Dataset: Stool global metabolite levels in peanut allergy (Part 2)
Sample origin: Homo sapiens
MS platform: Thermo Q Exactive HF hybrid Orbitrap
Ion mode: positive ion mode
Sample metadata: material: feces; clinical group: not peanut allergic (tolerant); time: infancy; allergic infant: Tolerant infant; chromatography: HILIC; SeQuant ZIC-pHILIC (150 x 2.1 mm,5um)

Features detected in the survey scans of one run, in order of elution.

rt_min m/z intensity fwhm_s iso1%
3.53 639.3014 5.3e5 14 46
3.53 641.3150 5.2e5 17 54
3.53 492.2994 5.0e5 10 -
3.53 401.2370 5.0e5 8 -
3.53 320.1675 4.9e5 15 -
3.53 815.5686 4.7e5 6 -
3.53 469.3506 4.7e5 21 -
3.53 605.2951 4.4e5 12 -
3.53 898.5698 4.2e5 8 -
3.53 193.1339 3.6e5 18 -
3.53 283.1755 3.2e5 10 -
3.53 547.3049 2.2e5 8 -
3.53 232.1547 2.2e5 10 -
3.53 470.3454 2.1e5 20 -
3.53 180.0658 1.8e5 18 -
3.53 262.1652 1.8e5 14 -
3.53 621.2931 1.6e5 16 -
3.53 339.1555 1.6e5 10 -
3.56 239.1487 8.1e5 11 -
3.56 321.1449 7.9e5 10 -
3.56 313.1851 6.8e5 13 -
3.56 456.3672 4.0e5 25 31
3.56 259.1651 3.8e5 10 -
3.56 336.1911 3.4e5 10 -
3.56 305.1501 3.0e5 10 -
3.56 657.3115 2.8e5 13 -
3.56 379.1937 2.7e5 8 -
3.56 423.2204 2.6e5 10 -
3.56 290.1418 2.5e5 8 -
3.56 448.2758 2.5e5 8 -
3.56 625.3255 2.3e5 14 -
3.56 303.1332 2.3e5 10 -
3.56 401.2403 2.0e5 15 -
3.56 306.1733 2.0e5 10 -
3.56 490.2161 1.8e5 8 -
3.56 434.2190 1.8e5 10 -
3.56 767.3513 1.8e5 9 -
3.56 394.1866 1.7e5 14 -
3.56 407.2165 1.7e5 10 -
3.56 271.1643 1.6e5 15 -
3.56 355.1479 1.3e5 33 -
3.56 486.2226 1.2e5 9 -
3.56 408.3126 1.2e5 23 -
3.56 403.2562 1.1e5 9 -
3.59 263.1388 7.6e5 18 -
3.59 416.2992 2.8e5 23 43
3.59 484.2424 2.8e5 8 37
3.59 391.2867 2.7e5 13 -
3.59 456.3702 2.7e5 16 46
3.59 470.3524 2.5e5 18 -
3.59 489.2992 2.2e5 18 -
3.59 355.1512 1.9e5 14 -
3.59 210.0797 1.8e5 9 -
3.59 275.1605 1.4e5 11 -
3.59 414.2866 1.3e5 13 -
3.59 481.2564 1.3e5 11 -
3.59 389.1820 1.3e5 16 -
3.59 508.2451 1.2e5 10 -
3.59 358.2053 1.1e5 21 -
3.59 221.1283 1.1e5 14 -
3.59 328.2235 1.1e5 11 -
3.59 285.1323 1.1e5 8 -
3.59 360.1921 1.0e5 19 -
3.63 145.1339 5.9e5 9 -
3.63 86.0969 4.3e5 11 -
3.63 513.2983 3.2e5 14 35
3.63 486.3775 3.1e5 34 -
3.63 187.1904 3.0e5 16 -
3.63 425.2412 2.7e5 19 -
3.63 158.0814 2.6e5 16 -
3.63 218.1386 2.6e5 26 -
3.63 391.2829 2.2e5 15 -
3.63 179.0642 2.1e5 10 -
3.63 319.1303 2.0e5 21 -
3.63 288.1911 1.8e5 11 -
3.63 204.0869 1.8e5 14 -
3.63 126.0917 1.6e5 13 -
3.63 318.2018 1.2e5 9 -
3.63 333.1817 1.1e5 15 -
3.63 359.2292 1.1e5 14 -
3.66 144.1022 7.5e5 16 -
3.66 261.1224 5.8e5 31 23
3.66 263.1403 5.4e5 62 -
3.66 245.1867 3.0e5 8 -
3.66 302.1973 3.0e5 15 -
3.66 120.0812 2.6e5 14 -
3.66 199.1078 2.6e5 16 -
3.66 196.0970 2.6e5 18 -
3.66 134.0636 2.1e5 7 -
3.66 116.0710 1.9e5 9 -
3.66 479.2400 1.9e5 9 -
3.66 513.3030 1.8e5 9 -
3.66 433.3297 1.6e5 23 -
3.66 455.3353 1.4e5 5 -
3.66 335.1672 1.2e5 14 -
3.66 180.1456 1.1e5 11 -
3.66 162.0916 1.1e5 5 -
3.69 192.1597 7.2e5 19 -
3.69 173.0751 4.7e5 12 -
3.69 258.1485 4.5e5 16 23
